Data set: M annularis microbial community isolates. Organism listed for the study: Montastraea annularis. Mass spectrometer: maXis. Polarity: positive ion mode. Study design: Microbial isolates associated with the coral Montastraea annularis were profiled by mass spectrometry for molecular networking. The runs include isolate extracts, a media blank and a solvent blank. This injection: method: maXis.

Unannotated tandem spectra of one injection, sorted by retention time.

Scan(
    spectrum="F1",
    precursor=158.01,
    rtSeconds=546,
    data={133.98: 1000, 102.09: 418, 158.01: 269, 112.97: 254, 115.06: 254, 102.82: 194, 111.96: 172, 117.05: 164}
)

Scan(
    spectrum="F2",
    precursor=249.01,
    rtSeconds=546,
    data={249.01: 1000, 212.15: 686, 212.64: 590, 221.15: 478, 231.00: 472, 194.14: 461, 225.17: 343, 170.04: 326, 203.14: 326, 248.97: 303, 203.18: 298, 232.00: 292, 212.80: 287, 217.56: 281}
)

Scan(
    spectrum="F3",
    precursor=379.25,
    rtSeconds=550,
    data={313.22: 1000, 302.92: 643, 377.29: 619, 320.89: 595, 347.17: 583, 359.40: 583, 237.22: 571, 267.28: 571, 377.24: 571, 379.24: 571, 331.40: 548, 368.59: 548, 290.91: 512, 331.22: 512}
)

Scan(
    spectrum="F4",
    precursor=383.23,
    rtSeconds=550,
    data={383.22: 1000, 381.30: 275, 383.27: 186, 380.91: 117, 160.05: 110, 381.33: 107, 313.21: 102, 352.82: 102, 340.57: 100, 355.28: 97, 360.22: 92, 318.88: 90, 321.67: 86, 149.01: 81}
)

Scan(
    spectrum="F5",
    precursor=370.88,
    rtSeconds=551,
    data={369.24: 1000, 304.91: 551, 363.33: 551, 368.43: 551, 294.93: 531, 324.32: 531, 333.88: 531, 358.62: 500, 349.88: 490, 295.96: 469, 305.09: 469, 301.56: 459, 189.05: 439, 300.86: 439}
)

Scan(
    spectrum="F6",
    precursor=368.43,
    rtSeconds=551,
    data={368.43: 1000, 304.21: 536, 325.55: 527, 345.22: 496, 297.90: 472, 339.22: 433, 133.09: 362, 368.46: 346, 223.88: 323, 332.85: 323, 288.90: 315, 313.83: 315, 283.03: 291, 327.56: 291}
)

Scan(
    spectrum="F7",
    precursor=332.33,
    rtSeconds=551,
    data={332.33: 1000, 282.40: 588, 254.88: 579, 239.93: 510, 276.87: 510, 308.90: 461, 226.13: 441, 225.61: 412, 272.04: 412, 311.40: 402, 289.20: 382, 303.06: 373, 212.24: 363, 299.91: 353}
)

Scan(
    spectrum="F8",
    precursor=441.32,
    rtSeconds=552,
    data={441.33: 1000, 371.16: 214, 313.29: 188, 356.16: 188, 420.84: 188, 376.20: 170, 390.92: 166, 441.21: 162, 383.17: 159, 397.26: 159, 239.03: 155, 302.79: 155, 438.24: 148, 374.23: 144}
)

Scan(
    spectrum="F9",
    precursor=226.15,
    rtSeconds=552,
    data={212.14: 1000, 202.05: 788, 125.94: 657, 188.46: 646, 164.92: 576, 194.14: 576, 185.63: 535, 198.64: 535, 143.97: 495, 207.64: 495, 158.96: 444, 153.96: 434, 193.64: 434, 201.99: 424}
)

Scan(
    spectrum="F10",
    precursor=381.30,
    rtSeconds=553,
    data={381.30: 1000, 351.87: 479, 197.07: 413, 317.87: 413, 337.38: 405, 352.86: 397, 192.95: 380, 368.88: 380, 295.19: 364, 200.05: 355, 331.22: 355, 367.11: 355, 189.05: 347, 322.25: 339}
)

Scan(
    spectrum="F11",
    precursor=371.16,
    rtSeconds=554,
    data={368.43: 1000, 371.26: 569, 371.16: 532, 331.43: 504, 146.28: 440, 122.06: 422, 183.11: 422, 302.88: 404, 323.24: 385, 170.00: 367, 327.22: 367, 246.86: 358, 324.32: 349, 369.26: 349}
)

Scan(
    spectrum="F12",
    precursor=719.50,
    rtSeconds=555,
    data={719.49: 1000, 499.81: 218, 570.25: 218, 663.15: 200, 496.37: 196, 636.68: 196, 429.17: 191, 582.81: 191, 605.40: 191, 719.60: 191, 214.14: 173, 666.69: 169, 350.89: 164, 473.50: 164}
)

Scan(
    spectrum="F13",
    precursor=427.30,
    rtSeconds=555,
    data={427.31: 1000, 372.18: 627, 108.04: 529, 300.20: 529, 319.88: 529, 425.33: 529, 329.89: 500, 145.01: 471, 158.93: 441, 336.02: 431, 360.86: 412, 312.88: 402, 288.93: 382, 328.92: 382}
)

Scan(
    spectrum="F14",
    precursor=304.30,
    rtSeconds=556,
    data={304.30: 1000, 256.93: 318, 249.90: 313, 202.09: 307, 304.33: 279, 141.34: 274, 240.11: 274, 285.72: 262, 212.24: 251, 264.90: 251, 173.13: 240, 227.76: 218, 273.13: 218, 267.21: 201}
)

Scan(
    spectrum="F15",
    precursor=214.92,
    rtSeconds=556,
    data={173.93: 1000, 143.93: 982, 180.96: 964, 164.93: 909, 193.95: 909, 182.93: 873, 114.10: 782, 212.15: 727, 213.14: 600, 132.64: 563, 125.99: 491, 157.08: 491, 145.09: 436, 182.61: 364}
)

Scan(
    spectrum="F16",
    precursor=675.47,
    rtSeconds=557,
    data={675.46: 1000, 638.35: 331, 610.01: 260, 673.42: 260, 353.84: 243, 315.22: 237, 541.44: 237, 593.21: 237, 600.79: 231, 545.49: 225, 604.73: 225, 379.98: 219, 255.23: 213, 453.19: 213}
)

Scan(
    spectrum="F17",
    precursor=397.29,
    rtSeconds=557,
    data={397.29: 1000, 300.91: 268, 395.08: 268, 233.15: 237, 316.86: 237, 329.22: 237, 249.94: 232, 172.95: 223, 268.04: 210, 337.13: 205, 376.85: 205, 397.33: 205, 397.19: 192, 336.94: 188}
)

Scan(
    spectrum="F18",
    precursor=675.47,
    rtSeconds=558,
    data={675.46: 1000, 494.77: 372, 599.73: 306, 614.72: 262, 187.11: 246, 423.27: 246, 532.29: 240, 568.10: 240, 288.92: 235, 398.87: 229, 602.88: 229, 660.10: 224, 671.93: 224, 411.28: 219}
)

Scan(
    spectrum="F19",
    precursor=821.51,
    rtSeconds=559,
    data={645.47: 1000, 311.26: 552, 646.49: 488, 336.22: 400, 335.23: 392, 247.06: 384, 152.47: 376, 762.04: 360, 577.70: 328, 654.72: 328, 757.76: 328, 632.58: 296, 821.50: 296, 648.47: 288}
)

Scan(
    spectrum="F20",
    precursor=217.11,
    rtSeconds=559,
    data={217.11: 1000, 203.44: 740, 187.13: 680, 178.58: 660, 191.94: 580, 201.46: 540, 217.17: 540, 152.96: 520, 193.64: 500, 168.48: 450, 201.95: 440, 152.62: 430, 146.10: 420, 158.93: 420}
)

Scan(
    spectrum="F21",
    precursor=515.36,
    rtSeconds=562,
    data={336.84: 1000, 452.82: 889, 427.33: 847, 242.89: 736, 338.88: 667, 472.86: 653, 515.45: 653, 407.84: 569, 382.29: 542, 431.84: 542, 114.94: 528, 245.62: 514, 515.23: 500, 515.39: 500}
)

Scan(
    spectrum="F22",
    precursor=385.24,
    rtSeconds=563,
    data={385.24: 1000, 383.28: 441, 319.88: 372, 131.01: 345, 359.26: 338, 382.94: 331, 314.88: 317, 310.36: 310, 385.31: 303, 383.73: 297, 204.50: 283, 355.87: 283, 383.13: 276, 313.20: 269}
)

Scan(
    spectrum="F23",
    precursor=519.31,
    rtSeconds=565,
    data={265.21: 1000, 449.69: 932, 160.17: 831, 264.86: 831, 487.83: 831, 480.50: 813, 152.94: 796, 254.89: 780, 480.27: 729, 479.28: 712, 386.90: 695, 519.32: 695, 451.99: 678, 488.83: 644}
)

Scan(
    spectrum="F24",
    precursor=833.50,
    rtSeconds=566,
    data={833.50: 1000, 657.47: 599, 347.22: 473, 753.03: 443, 659.48: 371, 403.24: 335, 457.83: 305, 785.18: 293, 658.48: 270, 657.92: 263, 779.71: 263, 639.45: 251, 724.65: 251, 773.13: 251}
)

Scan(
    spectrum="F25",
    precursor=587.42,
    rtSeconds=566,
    data={587.41: 1000, 299.02: 466, 585.36: 441, 526.84: 415, 584.39: 373, 389.90: 356, 404.87: 347, 498.83: 347, 337.22: 322, 360.88: 322, 587.57: 322, 518.27: 313, 565.34: 313, 585.86: 288}
)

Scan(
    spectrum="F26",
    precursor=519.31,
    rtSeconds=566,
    data={519.31: 1000, 446.85: 488, 516.36: 441, 452.84: 402, 516.28: 402, 244.00: 362, 384.53: 354, 517.37: 339, 437.41: 331, 294.06: 323, 396.81: 315, 404.06: 315, 472.21: 307, 479.26: 283}
)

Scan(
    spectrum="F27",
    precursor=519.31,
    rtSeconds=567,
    data={519.31: 1000, 335.62: 509, 463.68: 464, 474.29: 436, 453.72: 418, 322.87: 409, 381.33: 409, 482.79: 409, 517.41: 409, 357.86: 382, 454.78: 373, 442.50: 364, 444.39: 364, 334.86: 354}
)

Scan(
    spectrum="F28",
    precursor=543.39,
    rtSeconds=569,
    data={543.39: 1000, 498.49: 347, 471.97: 340, 481.12: 340, 458.33: 306, 540.84: 306, 507.51: 299, 458.82: 292, 480.49: 292, 241.15: 279, 500.80: 279, 479.83: 272, 498.80: 272, 540.35: 272}
)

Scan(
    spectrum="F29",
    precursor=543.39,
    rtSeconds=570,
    data={543.38: 1000, 185.91: 266, 511.32: 236, 517.85: 232, 517.26: 219, 322.89: 206, 408.85: 206, 276.90: 197, 361.52: 193, 406.89: 193, 480.48: 193, 500.82: 193, 428.84: 185, 443.17: 176}
)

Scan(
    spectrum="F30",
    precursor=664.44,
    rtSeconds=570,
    data={664.44: 1000, 475.86: 422, 535.76: 401, 596.76: 367, 585.77: 320, 527.20: 313, 399.20: 286, 622.79: 286, 292.09: 272, 333.16: 265, 548.83: 265, 661.45: 265, 662.39: 265, 621.51: 259}
)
